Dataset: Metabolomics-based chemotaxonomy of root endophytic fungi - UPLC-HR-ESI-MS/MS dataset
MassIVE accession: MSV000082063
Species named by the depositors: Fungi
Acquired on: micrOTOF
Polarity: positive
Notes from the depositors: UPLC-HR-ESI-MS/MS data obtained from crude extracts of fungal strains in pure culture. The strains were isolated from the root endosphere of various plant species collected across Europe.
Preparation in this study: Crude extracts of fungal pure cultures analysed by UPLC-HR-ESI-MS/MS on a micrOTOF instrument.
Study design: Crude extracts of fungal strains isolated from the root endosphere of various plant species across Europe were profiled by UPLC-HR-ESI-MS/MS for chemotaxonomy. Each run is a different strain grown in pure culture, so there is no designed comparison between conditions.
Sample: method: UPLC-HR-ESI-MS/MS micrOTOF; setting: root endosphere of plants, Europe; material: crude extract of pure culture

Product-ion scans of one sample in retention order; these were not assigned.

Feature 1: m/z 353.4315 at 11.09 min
{95.085:999  95.079:946  95.091:590  109.104:575  107.084:552  97.102:522  109.098:515  96.091:496  95.073:484  107.077:484  96.085:470  97.108:424  96.097:368  107.090:349  97.096:338  135.118:327  109.111:319  107.071:285}

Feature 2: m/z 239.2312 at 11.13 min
{102.128:999  102.122:757  102.135:641  95.085:514  95.079:387  95.091:375  102.141:283  102.115:254  108.026:208  110.062:185  110.068:179  155.072:173  187.067:167  141.073:162  95.073:156  95.097:156  101.884:156  141.065:150}

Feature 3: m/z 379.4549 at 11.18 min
{237.158:999  157.095:839  237.168:793  209.128:764  209.119:746  237.148:718  157.103:713  250.163:685  95.085:619  211.144:558  250.173:554  157.087:535  95.079:525  250.153:525  211.135:502  157.111:478  95.091:469  237.177:427}

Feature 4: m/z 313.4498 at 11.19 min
{102.128:999  102.135:790  102.122:733  189.053:619  97.096:571  189.044:552  102.141:533  97.102:514  97.083:504  97.090:504  97.077:466  111.117:419  125.087:400  97.071:380  189.062:371  105.063:361  155.080:342  173.109:323}

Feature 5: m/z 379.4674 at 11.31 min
{95.085:999  95.079:719  121.099:714  121.106:670  95.091:626  122.100:539  122.107:456  135.110:447  249.160:447  157.095:434  97.102:425  97.096:394  121.092:359  109.098:355  122.093:337  121.113:333  135.103:329  249.170:329}

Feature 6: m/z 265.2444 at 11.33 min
{95.085:999  95.091:736  95.079:710  107.084:579  107.077:467  107.090:401  95.097:361  95.073:283  157.964:283  107.097:237  165.083:230  121.099:217  130.079:217  165.066:217  96.091:210  115.962:210  157.972:210  165.058:210}

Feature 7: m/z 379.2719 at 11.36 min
{171.110:999  95.079:964  171.102:913  95.085:827  110.102:758  110.108:723  112.117:655  197.109:655  212.142:655  254.258:655  198.995:637  171.118:568  245.136:568  109.098:551  135.118:534  375.365:534  97.065:517  102.135:500}

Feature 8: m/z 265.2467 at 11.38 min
{149.974:999  97.058:973  149.982:868  115.969:841  117.940:841  117.947:841  95.085:789  109.098:789  115.976:736  125.129:736  95.091:710  97.052:710  125.122:710  170.969:710  102.984:683  97.065:631  102.990:631  109.104:631}

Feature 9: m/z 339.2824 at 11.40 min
{135.118:999  95.079:872  135.125:872  95.085:856  95.097:619  95.091:602  95.104:587  218.986:555  111.077:539  267.209:523  139.149:507  135.110:476  111.124:444  172.984:444  111.117:428  139.141:428  111.083:412  97.102:396}

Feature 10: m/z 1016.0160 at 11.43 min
{942.201:999  942.317:445  411.651:409  411.677:397  411.754:241  169.122:238  942.279:217  151.104:205  649.835:180  229.148:175  649.965:156  1013.628:120  185.118:117  577.436:105  111.017:102  230.139:99  624.269:99  111.097:96}

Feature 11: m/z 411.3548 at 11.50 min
{284.174:999  228.149:350  135.074:308  171.110:289  267.168:243  95.085:239  201.115:235  241.027:216  95.079:213  227.143:209  365.307:205  199.103:201  223.141:201  176.105:186  123.113:175  199.148:167  251.169:163  229.138:148}

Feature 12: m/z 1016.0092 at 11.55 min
{942.201:999  942.161:904  942.318:698  169.122:595  411.677:460  411.651:285  229.138:270  411.754:270  151.112:254  127.105:246  649.835:222  649.965:190  328.071:151  203.129:147  857.595:147  128.102:135  187.154:127  411.729:127}

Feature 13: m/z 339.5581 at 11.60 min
{97.096:999  95.085:808  95.079:773  97.090:721  97.102:721  95.091:608  97.058:515  97.065:474  95.097:458  109.098:438  95.073:402  109.104:360  107.084:330  97.052:324  97.108:324  95.104:299  97.083:258  107.090:258}

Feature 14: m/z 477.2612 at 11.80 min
{411.651:999  411.677:845  411.754:845  183.015:547  152.058:480  183.024:403  141.171:384  147.118:384  395.209:384  111.043:365  147.110:365  152.066:355  161.068:355  111.037:346  161.060:346  339.300:336  395.197:336  141.164:327}

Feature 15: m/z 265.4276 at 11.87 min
{102.122:999  102.128:889  109.104:770  109.098:669  109.111:550  102.115:500  97.108:474  95.085:406  95.091:406  135.118:398  97.102:372  109.118:364  146.042:356  135.125:347  102.135:339  109.124:330  146.034:305  97.115:288}

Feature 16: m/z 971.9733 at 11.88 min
{942.201:999  169.114:624  942.318:592  229.138:397  411.651:346  411.677:332  603.484:310  133.103:307  109.098:299  127.105:296  649.868:260  337.221:242  967.615:238  411.754:231  969.572:213  187.119:191  603.421:191  151.135:177}

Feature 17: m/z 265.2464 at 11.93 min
{95.085:999  98.062:847  95.079:825  98.982:760  169.072:717  173.963:695  98.056:652  173.971:652  223.112:652  169.081:630  95.091:586  98.976:586  191.198:586  148.021:565  119.088:521  148.013:521  98.068:478  177.025:478}

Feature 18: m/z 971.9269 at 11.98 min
{942.161:999  942.201:925  942.318:838  411.651:323  411.677:294  942.279:294  229.129:287  411.754:264  649.835:250  942.181:220  229.138:198  229.119:191  969.552:169  649.868:162  649.965:162  942.298:162  341.304:154  617.512:147}

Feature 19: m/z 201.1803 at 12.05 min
{95.079:999  105.069:951  95.085:809  105.063:761  105.076:523  95.073:476}

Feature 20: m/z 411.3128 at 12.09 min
{109.098:999  109.104:936  95.085:617  109.091:594  109.111:457  95.079:440  95.091:440  286.180:405  213.133:388  253.155:388  286.190:371  161.084:348  161.092:342  135.118:320  213.124:308  253.145:297  287.180:291  287.190:291}

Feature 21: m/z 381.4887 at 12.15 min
{95.085:999  95.079:889  95.091:558  109.104:531  109.111:427  97.096:413  109.098:413  213.152:386  95.073:351  159.116:324  253.196:310  96.085:303  184.065:303  253.186:296  96.091:289  213.142:282  97.090:276  159.124:276}

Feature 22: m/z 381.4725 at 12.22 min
{142.070:999  149.019:856  123.099:809  286.276:785  177.160:761  214.015:738  119.074:714  157.095:714  102.128:690  145.092:690  161.117:690  216.008:690  95.079:642  95.085:642  110.102:619  216.054:619  254.957:595  199.148:571}

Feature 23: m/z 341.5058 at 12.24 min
{177.000:999  121.099:828  215.057:707  163.041:682  238.892:634  104.134:609  117.011:609  159.132:609  95.079:512  95.085:512  312.882:390  339.277:390}

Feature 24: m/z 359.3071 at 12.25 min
{95.079:999  95.085:911  95.073:714  95.091:564  95.066:455  110.108:251  126.083:251  213.189:251  109.098:238  111.057:238  136.109:231  149.128:231  101.059:224  110.115:217  126.090:217  101.053:197  138.087:197  138.102:197}

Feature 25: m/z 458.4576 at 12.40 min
{366.400:999  411.677:758  411.651:496  411.754:496  367.397:359  212.235:294  209.018:268  207.021:248  191.119:235  442.262:222  125.066:215  122.100:209  368.409:209  378.312:209  411.729:209  123.113:202  456.357:196  175.104:176}

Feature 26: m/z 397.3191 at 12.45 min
{157.103:999  251.169:663  211.144:511  123.120:503  199.139:427  171.118:412  239.167:412  159.108:374  183.118:359  250.153:359  141.065:320  109.098:305  263.145:297  111.090:282  134.101:282  95.085:267  137.133:267  251.118:259}

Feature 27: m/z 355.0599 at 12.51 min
{121.099:999  102.122:845  285.063:768  285.010:717  140.004:666  245.226:640  133.103:615  217.045:589  135.147:563  310.360:512  310.964:487  197.029:384}

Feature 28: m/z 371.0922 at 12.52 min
{95.085:999  95.091:874  125.094:718  109.104:656  189.149:624  189.158:624  109.098:593  149.128:593  95.079:515  125.087:515  149.120:500  106.087:484  123.120:468  151.167:468  205.189:468  97.096:453  98.068:453  111.070:453}

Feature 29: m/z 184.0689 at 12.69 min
{102.122:999  160.078:102  160.062:92}

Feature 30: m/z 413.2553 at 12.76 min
{158.979:999  411.677:442  411.651:424  411.754:295  241.037:198  138.991:170  285.042:170  270.980:157  95.079:152  128.973:147  225.128:143  156.984:134  179.017:134  109.091:129  95.073:110  119.976:106  365.270:106  252.953:101}
